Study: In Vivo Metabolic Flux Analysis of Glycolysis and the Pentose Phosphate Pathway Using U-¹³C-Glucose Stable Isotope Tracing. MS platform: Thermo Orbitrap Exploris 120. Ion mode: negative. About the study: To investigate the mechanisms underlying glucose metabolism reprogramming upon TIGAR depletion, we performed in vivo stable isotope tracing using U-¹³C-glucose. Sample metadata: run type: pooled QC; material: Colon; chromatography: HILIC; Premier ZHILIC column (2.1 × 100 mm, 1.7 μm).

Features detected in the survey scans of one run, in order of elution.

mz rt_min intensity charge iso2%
92.259 4.41 2.7e5 - -
785.152 4.41 2.6e5 - -
348.087 4.41 2.5e5 - -
133.027 4.41 2.4e5 - -
119.024 4.41 2.4e5 - -
144.032 4.41 2.3e5 - -
375.154 4.41 2.1e5 - -
197.022 4.41 2.0e5 - -
117.021 4.41 1.5e5 - -
912.325 4.42 8.8e5 - -
257.043 4.42 6.4e5 - -
243.077 4.42 5.3e5 - -
209.155 4.42 4.2e5 1 -
78.958 4.42 3.2e5 - -
499.182 4.42 3.2e5 - -
806.278 4.42 2.8e5 1 46
321.083 4.42 2.4e5 - -
302.101 4.42 2.4e5 - -
203.074 4.42 2.0e5 - -
105.019 4.42 1.6e5 - -
376.082 4.42 1.5e5 - -
185.022 4.42 1.5e5 - -
133.014 4.42 1.2e6 - -
305.135 4.42 8.5e5 1 -
770.301 4.42 6.5e5 1 -
95.025 4.42 4.9e5 - -
1027.403 4.42 3.9e5 1 -
656.226 4.42 1.8e5 - -
994.327 4.42 1.4e5 - -
832.295 4.43 3.2e5 1 -
671.197 4.43 3.0e5 - -
92.013 4.43 1.7e5 - -
645.252 4.44 2.8e5 - -
70.030 4.44 2.5e5 - -
902.354 4.44 2.2e5 - -
102.056 4.44 2.1e5 - -
228.064 4.44 1.7e5 - -
299.099 4.45 9.8e5 1 -
115.004 4.45 9.4e5 - -
72.009 4.45 5.0e5 - -
